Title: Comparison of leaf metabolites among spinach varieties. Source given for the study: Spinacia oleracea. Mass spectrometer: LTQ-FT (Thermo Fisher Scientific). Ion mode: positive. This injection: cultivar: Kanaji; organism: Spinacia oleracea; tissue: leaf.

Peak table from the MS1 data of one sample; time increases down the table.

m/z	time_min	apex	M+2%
269.811	18.68	1.7e4	-
609.299	18.68	1.3e4	-
563.233	18.75	2.9e4	-
198.185	18.80	1.1e4	-
469.353	18.83	1.5e4	-
521.201	18.86	3.1e4	-
556.238	18.86	2.1e4	-
541.281	18.89	1.0e4	-
378.027	18.89	9.3e3	-
811.379	18.89	4.0e3	-
609.217	18.93	2.8e4	-
811.920	18.93	1.7e4	-
302.123	18.96	3.4e4	-
788.297	18.96	2.0e4	-
1007.044	18.96	1.9e4	-
391.284	18.96	9.5e3	-
1118.722	18.99	2.5e4	-
612.208	18.99	1.6e4	-
198.185	18.99	1.1e4	-
536.197	19.05	2.8e4	-
810.935	19.05	7.6e3	-
357.118	19.08	3.0e4	-
236.184	19.08	2.6e4	-
394.613	19.11	3.3e4	-
434.594	19.11	3.1e4	-
142.097	19.11	2.9e4	-
789.258	19.11	1.4e4	-
143.118	19.11	8.7e3	-
394.610	19.15	3.3e4	-
539.620	19.26	4.6e4	-
1495.704	19.26	3.7e4	-
394.318	19.26	3.4e4	-
236.184	19.36	2.4e4	-
224.186	19.36	2.1e4	-
378.040	19.36	1.8e4	-
236.092	19.39	2.8e4	-
810.433	19.39	1.0e4	-
609.263	19.43	1.2e4	-
235.177	19.52	1.2e4	-
249.206	19.55	1.6e4	-
541.281	19.55	1.2e4	-
1007.382	19.59	4.0e4	-
142.097	19.59	2.1e4	-
641.219	19.59	1.6e4	-
446.166	19.62	1.5e4	-
380.024	19.62	6.1e3	-
609.264	19.66	1.7e4	-
706.453	19.66	1.2e4	-
469.354	19.71	1.7e4	-
1127.310	19.71	1.0e4	-
379.038	19.74	2.7e4	-
810.879	19.74	1.0e4	-
266.235	19.74	4.7e3	-
982.700	19.78	2.2e4	-
353.144	19.78	1.6e4	-
376.029	19.78	1.3e4	-
810.450	19.78	5.7e3	-
142.097	19.81	2.4e4	-
540.947	19.81	2.3e4	-
521.259	19.81	2.0e4	-
307.121	19.81	1.2e4	-
394.326	19.81	1.1e4	-
382.029	19.81	8.4e3	-
266.232	19.84	4.5e4	-
714.371	19.84	2.4e4	-
143.117	19.84	6.1e3	-
1141.326	19.88	3.9e4	-
951.664	19.88	3.6e4	-
714.470	19.93	2.3e4	-
714.170	19.93	1.8e4	-
649.428	19.93	1.8e4	-
609.300	19.96	8.8e3	-
441.603	20.00	4.8e4	-
224.186	20.00	2.1e4	-
376.030	20.00	1.7e4	-
188.019	20.00	9.0e3	-
142.097	20.03	3.3e4	-
347.076	20.03	3.1e4	-
431.191	20.03	3.0e4	-
249.206	20.03	1.9e4	-
198.185	20.03	1.2e4	-
804.121	20.03	1.1e4	-
377.041	20.07	4.1e4	-
401.595	20.07	3.3e4	-
394.318	20.10	1.3e4	-
239.212	20.10	1.1e4	-
749.169	20.15	4.6e4	-
537.208	20.15	2.5e4	-
376.032	20.15	1.7e4	-
658.181	20.18	3.8e4	-
266.232	20.21	4.3e4	-
734.253	20.25	2.1e4	-
982.699	20.28	1.9e4	-
198.185	20.28	1.0e4	-
143.118	20.28	9.7e3	-
656.218	20.32	3.5e4	-
376.043	20.32	1.7e4	-
983.031	20.32	1.5e4	-
267.236	20.32	6.7e3	-
280.248	20.32	6.6e3	-
377.041	20.37	4.8e4	-
425.092	20.37	3.7e4	-
536.270	20.37	2.1e4	-
833.235	20.37	1.9e4	-
950.330	20.37	1.6e4	-
445.134	20.41	4.9e4	-
462.160	20.41	1.6e4	-
484.184	20.44	4.3e4	-
266.232	20.48	4.4e4	-
1119.725	20.48	2.0e4	-
493.164	20.48	1.7e4	-
249.206	20.48	1.6e4	-
143.118	20.52	6.1e3	-
142.097	20.55	2.6e4	-
236.184	20.55	2.0e4	-
609.299	20.60	9.1e3	-
885.149	20.63	4.9e4	-
236.184	20.63	2.9e4	-
769.277	20.63	2.5e4	-
391.284	20.63	1.3e4	-
519.243	20.63	1.2e4	-
188.019	20.63	7.4e3	-
207.159	20.63	7.0e3	-
195.087	20.63	6.3e3	-
681.235	20.70	1.3e4	-
1009.283	20.78	3.8e4	-
488.176	20.78	3.2e4	-
142.097	20.78	2.4e4	-
376.042	20.83	1.9e4	-
294.264	20.83	8.7e3	-
470.357	20.83	8.5e3	-
1103.698	20.83	7.0e3	-
656.218	20.87	3.5e4	-
540.612	20.87	3.3e4	-
666.260	20.90	4.2e4	-
266.232	20.90	3.8e4	-
425.092	20.90	2.0e4	-
966.208	20.90	1.8e4	-
198.185	20.90	1.4e4	-
668.276	20.97	4.8e4	-
501.160	20.97	3.8e4	-
218.102	20.97	2.0e4	-
810.433	20.97	9.9e3	-
195.088	21.01	8.6e3	-
236.184	21.06	3.2e4	-
468.250	21.06	1.5e4	-
468.232	21.06	1.1e4	-
649.234	21.09	4.5e4	-
377.041	21.09	3.9e4	-
627.155	21.09	3.6e4	-
810.879	21.09	9.5e3	-
202.089	21.16	2.0e4	-
1110.283	21.16	1.3e4	-
1110.428	21.20	2.1e4	-
378.030	21.20	1.9e4	-
965.281	21.23	4.7e4	-
872.283	21.28	4.5e4	-
207.159	21.32	1.0e4	-
143.118	21.32	7.3e3	-
295.092	21.35	4.7e4	-
1359.392	21.35	3.9e4	-
1025.746	21.35	3.2e4	-
810.401	21.35	1.1e4	-
142.097	21.37	3.8e4	-
236.184	21.37	3.4e4	-
968.875	21.37	2.4e4	-
1495.703	21.37	1.7e4	-
1036.331	21.37	9.7e3	-
143.118	21.37	7.8e3	-
1319.411	21.40	4.5e4	-
679.182	21.40	3.6e4	-
969.956	21.40	2.8e4	-
376.082	21.40	1.1e4	-
295.092	21.43	4.8e4	-
958.626	21.43	3.6e4	-
610.271	21.43	1.9e4	-
394.345	21.43	1.7e4	-
1029.432	21.46	3.9e4	-
503.191	21.46	2.6e4	-
609.300	21.54	9.8e3	-
142.097	21.57	3.5e4	-
926.439	21.57	3.1e4	-
926.868	21.61	4.2e4	-
394.337	21.61	1.5e4	-
198.185	21.61	8.1e3	-
811.919	21.64	1.9e4	-
672.250	21.67	2.3e4	-
377.041	21.70	4.8e4	-
1051.071	21.70	2.6e4	-
611.274	21.70	1.5e4	-
321.675	21.74	2.5e4	-
734.261	21.77	2.2e4	-
950.290	21.81	2.7e4	-
474.623	21.81	1.6e4	-
771.271	21.81	1.5e4	-
198.185	21.81	9.8e3	-
968.736	21.84	3.3e4	-
839.335	21.84	2.9e4	-
474.633	21.84	2.8e4	-
474.617	21.84	2.5e4	-
